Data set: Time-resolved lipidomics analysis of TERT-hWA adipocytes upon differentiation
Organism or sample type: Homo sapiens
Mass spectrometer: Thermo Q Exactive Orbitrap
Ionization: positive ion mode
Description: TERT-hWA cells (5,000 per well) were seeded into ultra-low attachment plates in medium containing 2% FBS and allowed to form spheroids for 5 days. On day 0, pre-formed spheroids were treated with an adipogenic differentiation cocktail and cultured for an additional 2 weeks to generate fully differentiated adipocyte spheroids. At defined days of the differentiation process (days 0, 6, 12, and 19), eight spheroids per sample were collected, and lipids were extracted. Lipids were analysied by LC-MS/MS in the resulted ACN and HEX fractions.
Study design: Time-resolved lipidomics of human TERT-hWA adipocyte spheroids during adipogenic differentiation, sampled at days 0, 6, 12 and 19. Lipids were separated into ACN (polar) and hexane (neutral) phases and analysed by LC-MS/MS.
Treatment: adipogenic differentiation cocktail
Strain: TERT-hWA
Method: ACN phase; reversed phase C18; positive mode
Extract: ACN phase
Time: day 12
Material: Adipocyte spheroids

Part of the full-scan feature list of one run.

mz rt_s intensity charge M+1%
344.2801 17 1.2e4 - -
384.2080 17 1.2e4 - -
502.7853 17 1.1e4 - -
638.8156 22 1.2e4 - -
282.2284 22 1.1e4 - -
319.2846 25 1.2e4 - -
541.4513 25 1.2e4 - -
251.0006 25 1.1e4 - -
770.7863 25 1.0e4 - -
348.8777 27 1.5e4 - -
466.4109 27 1.2e4 - -
370.8887 27 1.1e4 - -
573.8493 27 1.1e4 - -
365.3461 27 1.1e4 - -
438.8767 27 9.9e3 - -
457.8596 33 1.2e4 - -
321.3196 33 1.0e4 - -
381.3412 35 1.4e4 - -
366.2641 35 1.3e4 - -
275.1105 46 1.7e5 - -
453.3439 49 1.6e5 - -
278.2328 49 8.1e4 - -
355.2816 49 6.7e4 - -
275.1263 51 1.5e5 - -
328.2333 51 1.5e5 - -
289.1415 51 1.4e5 - -
317.1150 51 1.3e5 - -
258.1104 51 1.2e5 - -
293.1361 51 1.2e5 - -
307.1519 51 1.2e5 - -
271.1153 51 1.1e5 - -
325.1625 51 8.3e4 - -
311.2558 51 7.5e4 - -
311.1467 51 7.3e4 - -
313.2353 51 6.9e4 - -
310.2225 54 1.5e5 - -
293.1960 54 1.4e5 - -
296.2434 54 1.3e5 - -
297.1676 54 1.2e5 - -
294.1548 54 1.1e5 - -
365.3011 54 1.1e5 - -
284.9612 54 9.6e4 - -
286.9583 54 9.5e4 - -
313.1622 54 8.8e4 - -
335.1832 54 8.4e4 - -
290.2327 54 8.0e4 - -
286.2014 54 8.0e4 - -
327.1783 54 7.8e4 - -
260.1860 54 6.6e4 - -
393.2244 54 5.3e4 - -
258.1702 54 5.2e4 - -
260.1494 54 4.8e4 - -
257.1726 57 1.2e5 - -
351.2145 57 1.0e5 - -
337.1987 57 9.5e4 - -
263.1622 57 9.4e4 - -
309.1466 57 8.5e4 - -
323.1822 57 6.7e4 - -
319.1881 57 6.0e4 - -
287.1622 57 5.8e4 - -
298.2377 59 1.4e5 - -
270.2065 59 1.2e5 - -
275.1620 59 1.2e5 - -
307.1884 59 9.4e4 - -
335.2197 59 9.1e4 - -
305.1723 59 7.7e4 - -
256.1908 59 6.0e4 - -
400.3063 59 3.8e4 - -
253.1801 62 1.4e5 - -
258.2067 62 1.3e5 - -
309.2042 62 9.9e4 - -
255.1957 62 9.2e4 - -
281.2110 62 8.5e4 - -
289.1782 62 8.3e4 - -
321.2044 62 8.2e4 - -
265.1787 62 7.4e4 - -
345.2036 62 6.9e4 - -
284.2221 62 6.4e4 - -
280.2122 62 4.9e4 - -
341.1942 62 4.5e4 - -
333.2038 62 4.0e4 - -
352.2481 62 3.9e4 - -
344.2434 62 3.6e4 - -
325.1776 62 3.6e4 - -
294.2277 65 1.5e5 - -
277.1422 65 1.5e5 - -
272.2223 65 1.1e5 - -
322.2588 65 1.1e5 - -
286.2379 65 1.0e5 - -
377.2089 65 9.6e4 - -
334.2367 65 7.9e4 - -
316.2485 65 7.3e4 - -
359.2193 65 6.8e4 - -
302.2327 65 6.3e4 - -
291.1941 65 6.0e4 - -
319.2257 65 5.7e4 - -
297.2051 65 5.2e4 - -
326.2327 65 5.0e4 - -
346.2590 65 4.7e4 - -
382.2957 65 4.4e4 - -
